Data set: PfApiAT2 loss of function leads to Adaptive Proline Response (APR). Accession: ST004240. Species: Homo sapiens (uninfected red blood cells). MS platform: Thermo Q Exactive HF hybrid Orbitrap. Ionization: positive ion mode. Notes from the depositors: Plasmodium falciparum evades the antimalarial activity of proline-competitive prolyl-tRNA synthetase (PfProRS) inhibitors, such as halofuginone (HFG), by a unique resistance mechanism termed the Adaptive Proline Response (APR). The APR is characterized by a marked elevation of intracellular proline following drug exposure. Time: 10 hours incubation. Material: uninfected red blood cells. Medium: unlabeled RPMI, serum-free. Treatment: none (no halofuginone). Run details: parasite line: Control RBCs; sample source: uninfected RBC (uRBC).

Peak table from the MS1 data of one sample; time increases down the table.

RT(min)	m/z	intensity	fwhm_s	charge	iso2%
14.17	798.418	3.4e5	5	-	-
14.17	798.995	2.2e5	6	-	-
14.17	756.450	3.4e5	3	-	-
14.17	758.447	3.2e5	2	-	-
14.17	688.773	2.7e5	2	-	-
14.17	799.366	2.5e5	2	-	-
14.17	797.997	2.3e5	3	-	-
14.17	796.419	2.3e5	2	-	-
14.17	721.143	1.0e6	3	-	-
14.17	758.247	4.6e5	4	-	-
14.17	757.599	4.3e5	2	-	-
14.17	722.286	3.2e5	3	-	-
14.17	794.892	2.8e5	2	-	-
14.17	722.190	2.7e5	4	-	-
14.17	724.045	2.5e5	1	-	-
14.17	689.454	2.4e5	3	-	-
14.18	757.398	1.2e6	6	-	-
14.18	797.209	1.1e6	5	-	-
14.18	757.647	3.2e5	3	-	-
14.18	756.397	2.3e5	7	-	-
14.18	757.348	1.3e6	7	1	-
14.18	798.102	2.6e5	4	-	-
14.18	658.655	2.6e5	1	-	-
14.18	719.092	2.3e5	2	-	-
14.18	794.732	2.2e5	2	-	-
14.19	797.051	1.2e6	15	-	-
14.19	721.285	1.2e6	11	-	-
14.19	721.095	5.0e5	2	-	-
14.19	658.741	3.3e5	3	-	-
14.19	688.500	5.4e5	2	-	-
14.19	721.477	4.7e5	2	1	-
14.19	658.566	3.4e5	2	-	-
14.19	720.523	2.6e5	3	-	-
14.20	796.893	7.3e5	3	-	-
14.20	758.198	4.7e5	2	-	-
14.20	756.999	2.6e5	4	-	-
14.20	658.392	2.2e5	1	-	-
14.20	796.313	3.2e5	2	-	-
14.21	688.637	4.7e5	9	-	-
14.21	797.522	2.5e5	4	-	-
14.21	658.523	2.3e5	8	-	-
14.21	796.840	5.8e5	2	-	-
14.21	758.397	4.5e5	6	-	-
14.21	798.208	4.3e5	1	-	-
14.21	758.499	3.5e5	3	-	-
14.21	759.247	2.2e5	6	-	-
14.22	797.368	5.1e5	5	-	-
14.22	722.142	2.7e5	1	-	-
14.22	796.104	2.4e5	3	-	-
14.22	796.945	1.3e6	9	-	-
14.22	797.471	3.2e5	1	-	-
14.22	756.498	2.6e5	2	-	-
14.22	658.785	2.4e5	1	-	-
14.23	757.198	1.1e6	6	-	-
14.23	798.156	2.9e5	2	-	-
14.23	688.456	4.6e5	3	-	-
14.23	688.318	2.4e5	4	2	-
14.24	758.149	2.6e5	1	-	-
14.24	759.448	2.6e5	1	-	-
14.25	722.332	3.3e5	6	-	-
14.25	798.419	2.5e5	4	-	-
14.25	658.697	3.6e5	2	-	-
14.25	688.773	2.7e5	3	-	-
14.25	723.284	2.3e5	3	-	-
14.26	757.650	3.2e5	4	1	-
14.26	658.653	2.5e5	4	-	-
14.26	721.142	6.9e5	3	-	-
14.26	758.448	2.8e5	4	-	-
14.26	721.525	3.8e5	6	-	-
14.26	796.207	2.4e5	3	-	-
14.26	756.249	2.3e5	5	-	-
14.27	757.997	2.2e5	3	-	-
14.27	797.526	2.3e5	1	-	-
14.28	757.599	4.6e5	2	-	-
14.28	688.592	3.6e5	4	-	-
14.28	688.682	3.2e5	4	-	-
14.28	758.399	3.1e5	2	-	-
14.28	722.238	2.8e5	1	3	-
14.28	758.249	3.4e5	1	-	-
14.28	759.246	3.1e5	4	-	-
14.29	796.789	4.0e5	2	-	-
14.29	798.315	3.9e5	5	-	-
14.29	798.419	2.3e5	3	-	-
14.29	758.147	2.2e5	3	-	-
14.29	721.572	3.8e5	2	-	-
14.29	186.213	3.2e5	4	-	-
14.29	794.632	2.6e5	2	-	-
14.30	758.349	5.9e5	3	-	-
14.30	718.427	2.6e5	2	-	-
14.30	722.189	2.4e5	4	-	-
14.30	721.429	4.6e5	2	-	-
14.30	756.500	2.8e5	1	-	-
14.30	758.300	2.8e5	6	-	-
14.31	759.398	2.4e5	6	-	-
14.31	758.449	2.4e5	1	-	-
14.32	722.429	3.5e5	2	-	-
14.32	186.213	3.4e5	4	-	-
14.32	760.646	2.9e5	1	-	-
14.32	798.104	2.4e5	6	-	-
14.32	798.366	2.3e5	3	-	-
14.32	759.348	2.2e5	3	-	-
14.33	688.636	2.6e5	2	-	-
14.33	797.368	4.4e5	2	-	-
14.34	723.188	2.4e5	2	-	-
14.35	757.349	6.8e5	2	-	-
14.35	758.550	3.4e5	2	-	-
14.37	689.681	2.3e5	1	-	-
14.37	758.497	2.2e5	1	-	-
14.37	758.248	2.7e5	8	-	-
14.39	797.841	2.2e5	4	-	-
14.39	758.398	3.5e5	2	-	-
14.39	722.379	2.5e5	3	-	-
14.40	721.238	5.9e5	2	1	-
14.40	796.842	2.3e5	3	-	-
14.40	757.499	4.3e5	2	-	-
14.41	797.315	4.2e5	3	-	-
14.41	796.787	2.5e5	2	-	-
14.41	186.213	4.2e5	6	-	-
14.43	721.096	4.1e5	2	-	-
14.43	798.157	3.6e5	1	-	-
14.43	721.144	3.5e5	2	-	-
14.44	757.148	4.8e5	2	-	-
14.44	721.477	2.2e5	2	-	-
14.45	757.450	3.6e5	3	-	-
14.45	720.571	2.6e5	2	-	-
14.45	721.047	2.2e5	1	-	-
14.46	102.128	1.2e6	2	-	-
14.46	798.050	2.2e5	2	-	-
14.47	796.209	2.3e5	3	-	-
14.47	757.199	3.9e5	3	-	-
14.47	757.099	2.3e5	3	-	-
14.49	797.052	4.6e5	2	-	-
14.50	797.264	2.4e5	2	-	-
14.50	797.421	2.2e5	2	-	-
14.51	102.128	1.2e6	4	-	-
14.51	757.299	3.3e5	2	-	-
14.51	796.948	3.2e5	1	-	-
14.52	797.368	2.3e5	2	-	-
14.53	72.081	2.5e5	18	-	-
14.53	721.094	2.4e5	2	1	-
14.55	797.104	3.7e5	2	1	-
14.55	757.550	2.3e5	2	-	-
14.58	102.128	1.3e6	5	-	-
14.58	186.213	4.4e5	14	-	-
14.58	187.219	2.3e5	2	-	-
14.59	75.100	7.4e5	3	-	-
14.60	757.299	3.1e5	2	-	-
14.61	797.158	3.4e5	3	-	-
14.61	721.430	2.4e5	3	-	-
14.62	186.214	4.9e5	5	-	-
14.62	797.315	2.2e5	2	-	-
14.62	797.211	2.2e5	3	-	-
14.63	75.100	7.6e5	2	-	-
14.63	772.751	2.3e5	2	-	-
14.63	797.052	3.0e5	3	-	-
14.64	757.200	2.4e5	1	-	-
14.64	72.081	2.3e5	3	-	-
14.65	186.213	4.6e5	5	-	-
14.65	757.297	2.3e5	2	-	-
14.66	721.190	2.4e5	2	-	-
14.66	129.139	3.7e5	19	-	-
14.67	72.081	2.5e5	5	-	-
14.67	757.400	2.5e5	3	-	-
14.68	102.128	1.2e6	2	-	-
14.69	757.250	2.9e5	2	-	-
14.70	186.213	4.7e5	5	-	-
14.70	757.348	4.1e5	1	1	-
14.71	757.198	2.6e5	2	-	-
14.72	721.383	2.3e5	2	-	-
14.74	118.065	5.5e5	11	-	-
14.74	72.081	2.6e5	2	-	-
14.75	757.398	2.9e5	2	-	-
14.75	757.300	2.4e5	2	-	-
14.77	186.213	5.1e5	7	-	-
14.78	186.214	5.9e5	3	-	-
14.79	102.128	1.4e6	4	-	-
14.79	757.250	2.6e5	3	1	-
14.82	721.144	2.9e5	2	-	-
14.82	797.105	2.3e5	2	-	-
14.83	187.219	3.1e5	12	-	-
14.83	72.081	2.7e5	5	-	-
14.83	757.200	3.1e5	4	-	-
14.84	124.087	2.8e5	37	-	-
14.84	141.958	1.3e6	72	-	-
14.84	186.213	5.6e5	4	-	-
14.84	796.999	2.9e5	3	-	-
14.84	796.945	2.6e5	3	-	-
14.84	216.096	2.2e5	33	-	-
14.87	797.156	2.3e5	3	-	-
14.88	186.213	5.1e5	10	-	-
14.88	797.210	3.7e5	2	-	-
14.89	797.052	2.6e5	7	-	-
14.89	72.081	2.6e5	2	-	-
14.91	187.219	2.3e5	4	-	-
14.92	757.399	3.1e5	2	-	-
14.93	118.065	5.7e5	18	-	-
14.93	797.210	2.5e5	3	-	-
14.98	118.086	1.1e6	40	-	-
14.98	721.144	2.3e5	2	-	-
15.01	75.100	1.1e6	5	-	-
